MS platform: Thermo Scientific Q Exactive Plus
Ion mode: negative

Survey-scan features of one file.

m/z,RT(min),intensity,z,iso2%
84.009,16.90,1.2e6,-,-
145.052,16.91,1.0e5,-,-
142.967,16.93,1.2e5,-,-
797.576,16.96,3.3e5,1,14
142.968,16.96,1.3e5,-,-
758.564,16.97,2.8e5,1,12
131.036,16.98,1.1e5,-,-
145.052,17.00,1.3e5,-,-
100.934,17.01,4.9e5,-,-
169.025,17.01,4.2e5,-,-
355.322,17.10,1.3e5,1,4
84.009,17.11,1.1e6,-,-
89.024,17.11,1.0e5,-,-
144.923,17.11,5.1e5,-,-
381.337,17.11,2.2e5,1,4
145.052,17.11,1.1e5,1,-
84.009,17.13,1.2e6,-,-
116.921,17.14,1.1e5,-,-
106.041,17.15,7.5e5,-,-
124.001,17.18,7.6e5,-,-
191.007,17.18,4.3e5,-,-
653.547,17.18,2.5e5,1,9
298.006,17.18,2.2e5,1,-
151.996,17.18,1.2e5,-,-
614.536,17.18,1.0e5,1,11
84.991,17.19,4.4e5,-,-
144.923,17.20,5.9e5,-,-
985.648,17.23,1.8e5,1,21
1024.661,17.23,1.1e5,1,22
131.036,17.24,1.3e5,-,-
90.010,17.24,1.2e5,-,-
145.052,17.24,1.0e5,-,-
169.025,17.24,3.4e5,-,-
84.009,17.25,1.1e6,-,-
144.923,17.25,6.3e5,-,-
116.921,17.25,1.4e5,-,-
84.009,17.26,9.3e5,-,-
621.437,17.28,4.1e5,1,9
660.448,17.28,1.9e5,1,10
90.010,17.29,1.5e5,-,-
144.923,17.30,7.1e5,-,-
99.926,17.30,1.1e5,-,-
84.009,17.32,9.8e5,-,-
196.036,17.32,1.8e5,1,-
99.926,17.33,1.1e5,-,-
84.009,17.36,1.1e6,-,-
84.991,17.36,4.9e5,-,-
89.024,17.36,1.0e5,-,-
151.996,17.38,1.8e5,-,-
101.981,17.38,1.2e5,-,-
84.991,17.40,6.5e5,-,-
151.996,17.42,1.9e5,-,-
100.934,17.44,5.5e5,-,-
106.041,17.46,9.1e5,1,-
90.010,17.47,1.2e5,-,-
614.536,17.50,3.1e5,1,10
84.008,17.50,1.2e5,-,-
84.991,17.51,7.5e5,-,-
191.007,17.52,7.9e5,-,-
80.012,17.52,1.1e5,1,-
106.041,17.54,7.6e5,-,-
101.981,17.54,1.4e5,-,-
84.009,17.56,6.6e5,-,-
151.996,17.58,2.3e5,-,-
90.010,17.58,1.8e5,-,-
83.025,17.58,1.2e5,-,-
116.025,17.58,1.0e5,-,-
151.996,17.60,2.4e5,-,-
99.926,17.60,1.2e5,-,-
131.036,17.62,1.7e5,-,-
90.010,17.62,1.6e5,-,-
145.052,17.62,1.5e5,-,-
84.009,17.69,1.1e6,-,-
196.036,17.69,2.2e5,1,-
84.009,17.70,9.8e5,-,-
145.052,17.70,1.1e5,-,-
90.010,17.70,1.0e5,-,-
169.025,17.75,2.9e5,-,-
151.996,17.75,2.6e5,-,-
145.052,17.75,1.1e5,-,-
84.009,17.76,1.1e6,1,-
84.991,17.76,7.4e5,-,-
106.041,17.78,8.5e5,-,-
144.923,17.79,8.4e5,-,-
151.996,17.80,2.7e5,-,-
106.041,17.83,7.9e5,-,-
145.052,17.86,1.7e5,1,-
131.036,17.86,1.3e5,1,-
90.010,17.86,1.3e5,-,-
152.978,17.90,2.8e5,-,-
196.036,17.90,1.6e5,1,-
151.996,17.95,3.2e5,-,-
142.968,17.96,1.8e5,1,-
144.923,17.97,1.2e6,-,-
84.009,17.97,9.2e5,-,-
298.006,17.97,3.9e5,1,-
405.004,17.97,1.9e5,1,3
173.978,17.98,3.1e5,-,-
365.993,17.98,2.3e5,1,2
433.980,17.98,1.5e5,1,-
145.984,17.98,1.3e5,-,-
212.989,17.98,1.2e5,1,-
84.991,17.99,1.1e6,-,-
151.996,17.99,4.6e5,1,-
287.971,17.99,4.4e5,1,-
152.978,17.99,4.0e5,-,-
326.982,17.99,3.4e5,1,-
219.984,17.99,3.2e5,1,-
258.995,17.99,2.5e5,1,-
394.969,17.99,2.3e5,1,-
220.966,17.99,1.7e5,-,-
462.957,17.99,1.2e5,-,-
241.966,17.99,1.1e5,-,-
212.937,18.00,1.2e5,-,-
145.924,18.01,1.2e6,1,-
98.939,18.01,1.1e6,-,-
141.924,18.01,9.5e5,-,-
135.971,18.01,5.5e5,-,-
113.926,18.01,5.4e5,-,-
102.932,18.01,5.3e5,-,-
142.929,18.01,5.0e5,-,-
93.009,18.01,5.0e5,-,-
98.949,18.01,4.4e5,-,-
139.945,18.01,4.2e5,-,-
229.901,18.01,4.2e5,-,-
117.919,18.01,2.7e5,-,-
125.929,18.01,2.6e5,-,-
109.934,18.01,2.3e5,-,-
184.934,18.01,2.3e5,1,-
248.973,18.01,2.2e5,-,-
118.005,18.01,2.1e5,-,-
132.923,18.01,1.9e5,-,-
251.922,18.01,1.7e5,-,-
121.004,18.01,1.6e5,-,-
197.963,18.02,1.2e6,-,-
101.981,18.02,9.7e5,-,-
135.895,18.02,5.4e5,-,-
168.987,18.02,5.0e5,-,-
212.911,18.02,3.3e5,-,-
280.898,18.02,2.7e5,-,-
132.900,18.02,2.6e5,-,-
265.951,18.02,2.2e5,-,-
304.962,18.02,1.9e5,-,-
110.976,18.02,1.6e5,-,-
199.007,18.02,1.3e5,-,-
103.976,18.02,1.2e5,-,-
550.282,18.02,1.2e5,-,-
325.184,18.04,1.2e6,1,-
481.300,18.04,1.2e6,1,-
479.284,18.04,1.1e6,1,-
293.179,18.04,8.9e5,1,-
119.947,18.04,8.0e5,-,-
311.169,18.04,6.9e5,1,-
479.320,18.04,4.4e5,1,-
497.294,18.04,3.0e5,1,-
309.174,18.04,2.3e5,-,-
536.305,18.04,2.2e5,1,-
137.892,18.04,1.9e5,-,-
122.976,18.04,1.8e5,-,-
256.997,18.04,1.8e5,-,-
337.206,18.04,1.7e5,-,-
225.013,18.04,1.7e5,-,-
270.943,18.04,1.6e5,-,-
321.211,18.04,1.4e5,-,-
495.279,18.04,1.3e5,-,-
238.932,18.05,1.1e6,-,-
104.954,18.05,1.0e6,-,-
281.132,18.05,9.7e5,-,-
187.942,18.05,6.5e5,-,-
794.533,18.05,5.8e5,1,-
170.944,18.05,4.6e5,-,-
345.930,18.05,3.7e5,-,-
760.542,18.05,3.5e5,1,-
141.968,18.05,3.3e5,-,-
297.153,18.05,3.3e5,-,-
240.929,18.05,3.2e5,-,-
335.152,18.05,3.0e5,2,-
839.547,18.05,2.4e5,1,-
738.507,18.05,1.9e5,1,26
714.508,18.05,1.8e5,1,-
108.007,18.05,1.8e5,-,-
491.320,18.05,1.8e5,1,-
762.557,18.05,1.7e5,-,-
812.544,18.05,1.6e5,1,-
815.521,18.05,1.5e5,1,-
163.897,18.05,1.4e5,-,-
433.345,18.05,1.3e5,-,-
289.890,18.05,1.2e5,-,-
547.271,18.05,1.2e5,-,-
778.537,18.05,1.1e5,-,-
233.930,18.05,1.1e5,-,-
922.682,18.05,1.0e5,1,-
299.919,18.06,1.2e6,-,-
796.558,18.06,1.1e6,1,12
374.907,18.06,9.5e5,-,-
667.308,18.06,9.2e5,1,-
367.906,18.06,8.4e5,-,-
533.292,18.06,7.3e5,1,-
442.894,18.06,7.2e5,-,-
136.863,18.06,6.5e5,-,-
510.882,18.06,5.0e5,-,-
355.959,18.06,4.8e5,-,-
308.916,18.06,4.7e5,-,-
810.574,18.06,4.4e5,1,-
577.276,18.06,3.7e5,-,-
423.946,18.06,3.7e5,-,-
735.295,18.06,3.7e5,-,-
535.266,18.06,3.3e5,-,-
551.260,18.06,3.1e5,-,-
333.938,18.06,3.0e5,-,-
561.281,18.06,2.8e5,-,-
232.931,18.06,2.8e5,1,-
325.907,18.06,2.7e5,-,-
601.279,18.06,2.7e5,-,-
401.925,18.06,2.6e5,-,-
491.934,18.06,2.6e5,-,-
376.903,18.06,2.6e5,-,-
864.573,18.06,2.2e5,-,-
339.912,18.06,2.1e5,-,-
559.921,18.06,2.0e5,-,-
469.913,18.06,1.9e5,-,-
415.226,18.06,1.8e5,-,-
229.937,18.06,1.7e5,-,-
824.589,18.06,1.6e5,1,-
137.036,18.06,1.6e5,-,-
627.908,18.06,1.5e5,-,-
299.259,18.06,1.4e5,-,-
128.960,18.06,1.4e5,-,-
112.981,18.06,1.3e5,-,-
129.936,18.06,1.2e5,-,-
549.287,18.06,1.2e5,-,-
597.305,18.08,5.3e5,1,-
362.876,18.08,3.4e5,-,-
173.926,18.08,3.3e5,-,-
480.310,18.08,2.6e5,1,-
546.282,18.08,1.8e5,-,-
464.315,18.08,1.8e5,-,-
245.043,18.08,1.5e5,-,-
554.383,18.08,1.4e5,-,-
661.276,18.08,1.3e5,-,-
146.923,18.09,8.1e5,-,-
571.289,18.09,5.4e5,-,-
96.960,18.09,2.8e5,-,-
155.874,18.09,2.0e5,-,-
90.934,18.09,2.0e5,-,-
466.330,18.09,1.1e5,-,-
126.881,18.10,7.1e5,-,-
170.871,18.10,6.1e5,-,-
172.868,18.10,4.3e5,-,-
128.878,18.10,3.7e5,-,-
568.362,18.10,2.8e5,1,6
390.870,18.10,2.8e5,1,-
180.900,18.10,2.7e5,-,-
170.833,18.10,1.4e5,-,-
136.910,18.10,1.3e5,-,-
215.869,18.12,6.3e5,-,-
125.873,18.12,5.3e5,-,-
209.834,18.12,5.2e5,-,-
217.866,18.12,4.3e5,-,-
158.847,18.12,3.4e5,-,-
161.843,18.12,2.1e5,-,-
136.895,18.12,2.0e5,-,-
163.847,18.12,1.8e5,-,-
221.903,18.12,1.8e5,-,-
161.850,18.12,1.6e5,-,-
166.833,18.12,1.5e5,-,-
182.900,18.12,1.1e5,-,-
153.869,18.12,1.1e5,-,-
244.851,18.13,3.8e5,-,-
246.848,18.13,3.7e5,-,-
127.870,18.13,2.8e5,-,-
255.822,18.13,2.6e5,-,-
257.820,18.13,2.4e5,-,-
167.889,18.13,1.5e5,-,-
248.845,18.13,1.2e5,-,-
203.845,18.13,1.0e5,-,-
165.892,18.14,1.8e5,-,-
254.880,18.14,1.8e5,-,-
187.861,18.16,5.5e5,-,-
189.858,18.16,3.5e5,-,-
146.966,18.17,9.5e5,-,-
101.981,18.17,3.8e5,-,-
197.890,18.17,1.3e5,-,-
197.963,18.18,1.7e5,-,-
225.898,18.22,1.9e5,-,-
206.973,18.22,2.8e5,-,-
185.950,18.23,1.0e5,-,-
146.939,18.24,7.4e5,1,-
117.929,18.24,3.3e5,1,-
102.949,18.24,1.6e5,-,-
114.934,18.26,1.3e5,-,-
89.024,18.26,9.8e5,-,-
178.978,18.27,3.4e5,-,-
146.966,18.31,8.5e5,-,-
146.966,18.44,9.9e5,-,-
116.929,18.58,1.1e6,-,-
89.024,18.58,1.2e6,-,-
117.019,18.61,2.0e5,-,-
89.024,18.65,1.2e6,-,-
89.024,18.69,1.2e6,-,-
96.960,18.73,2.0e5,-,-
130.087,18.74,1.1e5,-,-
146.966,18.77,8.2e5,-,-
117.019,18.77,2.0e5,-,-
96.970,18.82,2.4e5,-,-
89.024,18.92,1.3e6,-,-
117.019,19.03,1.9e5,-,-
116.929,19.04,4.7e5,-,-
96.970,19.08,2.5e5,-,-
87.009,19.08,1.4e5,-,-
116.929,19.18,4.1e5,-,-
101.024,19.24,3.1e5,-,-
117.019,19.27,1.9e5,-,-
116.929,19.34,3.6e5,-,-
116.928,19.36,3.5e5,-,-
87.009,19.41,1.5e5,-,-
88.988,19.41,1.8e5,-,-
91.004,19.41,1.5e5,1,-
88.988,19.48,2.1e5,-,-
87.009,19.52,1.5e5,-,-
88.988,19.56,2.5e5,-,-
88.988,19.71,3.5e5,-,-
117.019,19.76,1.8e5,-,-
117.019,19.85,1.9e5,-,-
89.024,19.93,1.3e6,-,-
117.019,19.94,1.9e5,-,-
88.988,19.96,4.5e5,-,-
